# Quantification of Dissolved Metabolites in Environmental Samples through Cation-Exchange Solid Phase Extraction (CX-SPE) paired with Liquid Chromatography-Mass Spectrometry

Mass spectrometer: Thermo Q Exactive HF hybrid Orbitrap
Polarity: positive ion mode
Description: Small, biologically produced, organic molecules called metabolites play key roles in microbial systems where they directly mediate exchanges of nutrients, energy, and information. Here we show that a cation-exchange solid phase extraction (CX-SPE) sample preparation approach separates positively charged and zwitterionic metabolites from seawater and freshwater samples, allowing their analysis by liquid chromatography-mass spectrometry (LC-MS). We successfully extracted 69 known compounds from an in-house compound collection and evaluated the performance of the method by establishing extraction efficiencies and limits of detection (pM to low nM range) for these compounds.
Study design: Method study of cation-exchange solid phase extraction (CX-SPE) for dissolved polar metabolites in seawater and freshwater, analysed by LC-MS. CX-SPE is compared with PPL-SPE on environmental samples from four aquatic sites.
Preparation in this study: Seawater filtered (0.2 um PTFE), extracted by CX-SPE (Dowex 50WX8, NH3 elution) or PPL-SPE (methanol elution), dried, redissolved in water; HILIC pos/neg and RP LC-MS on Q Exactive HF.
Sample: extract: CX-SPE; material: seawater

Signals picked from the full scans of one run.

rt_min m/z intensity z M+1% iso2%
5.18 123.941 2.8e4 - - -
5.18 195.076 2.0e4 - - -
5.18 84.045 2.0e4 - - -
5.18 304.176 1.9e4 - - -
5.20 107.061 5.7e4 - - -
5.20 84.081 3.3e4 - - -
5.20 161.096 2.0e4 - - -
5.20 392.192 2.0e4 - - -
5.20 210.185 2.0e4 - - -
5.20 302.139 2.0e4 - - -
5.20 91.042 1.9e4 - - -
5.20 108.056 1.9e4 - - -
5.21 96.056 5.8e4 - - -
5.21 112.062 5.0e4 - - -
5.21 120.056 3.6e4 - - -
5.21 487.654 3.3e4 - - -
5.21 106.066 2.6e4 - - -
5.21 416.373 2.0e4 - - -
5.21 234.185 2.0e4 - - -
5.21 406.041 2.0e4 - - -
5.21 315.218 1.9e4 - - -
5.21 164.107 1.8e4 - - -
5.21 82.053 1.7e4 - - -
5.23 127.050 1.0e5 - - -
5.23 151.092 3.7e4 - - -
5.23 158.097 2.4e4 - - -
5.23 97.051 2.3e4 - - -
5.23 218.211 1.8e4 - - -
5.25 135.097 1.3e5 1 16 -
5.25 181.102 7.1e4 - - -
5.25 134.090 2.6e4 - - -
5.25 158.118 2.5e4 - - -
5.25 184.170 2.4e4 - - -
5.25 289.249 2.2e4 - - -
5.26 144.081 3.3e4 - - -
5.26 141.114 2.1e4 - - -
5.26 105.074 1.9e4 - - -
5.26 132.056 1.9e4 - - -
5.26 197.092 1.7e4 - - -
5.28 126.078 3.0e4 - - -
5.28 86.097 2.1e4 - - -
5.28 150.113 2.1e4 - - -
5.28 147.055 1.8e4 - - -
5.28 167.118 1.6e4 - - -
5.29 182.045 2.9e4 - - -
5.29 328.202 1.9e4 - - -
5.29 288.207 1.9e4 - - -
5.31 173.130 2.2e4 - - -
5.31 226.054 1.9e4 - - -
5.31 289.176 1.7e4 - - -
5.32 127.125 3.3e4 - - -
5.34 167.093 2.6e4 - - -
5.34 216.124 2.3e4 - - -
5.34 91.042 2.0e4 - - -
5.36 194.129 2.0e4 - - -
5.36 108.056 1.9e4 - - -
5.39 110.080 2.2e4 - - -
5.39 108.081 2.1e4 - - -
5.39 240.123 2.0e4 - - -
5.40 216.066 2.2e4 - - -
5.40 167.045 2.1e4 - - -
5.40 225.123 2.0e4 - - -
5.40 261.160 2.0e4 - - -
5.40 105.070 2.0e4 - - -
5.40 340.123 1.9e4 - - -
5.40 224.092 1.9e4 - - -
5.40 392.192 1.8e4 - - -
5.40 208.097 1.8e4 - - -
5.40 166.073 1.8e4 - - -
5.40 245.079 1.7e4 - - -
5.40 194.997 1.7e4 - - -
5.40 156.138 1.7e4 - - -
5.40 283.166 1.7e4 - - -
5.40 132.056 1.7e4 - - -
5.42 209.129 2.0e4 - - -
5.42 182.118 2.0e4 - - -
5.42 134.097 2.0e4 - - -
5.42 108.045 1.9e4 - - -
5.42 439.211 1.9e4 - - -
5.42 234.186 1.8e4 - - -
5.42 168.066 1.8e4 - - -
5.43 80.948 4.7e4 - - -
5.43 252.049 2.4e4 - - -
5.43 337.184 1.7e4 - - -
5.43 258.243 1.7e4 - - -
5.45 398.994 2.6e4 - - -
5.45 540.535 2.4e4 - - -
5.45 251.055 2.4e4 - - -
5.45 209.013 2.3e4 - - -
5.45 344.228 2.3e4 - - -
5.45 100.087 2.2e4 - - -
5.45 82.946 1.8e4 - - -
5.46 407.050 2.4e4 - - -
5.46 421.233 2.2e4 - - -
5.46 185.129 1.8e4 - - -
5.48 114.067 1.2e5 - - -
5.48 116.107 1.1e5 - - -
5.48 282.030 6.7e4 - - -
5.48 100.040 3.7e4 - - -
5.48 151.033 2.5e4 - - -
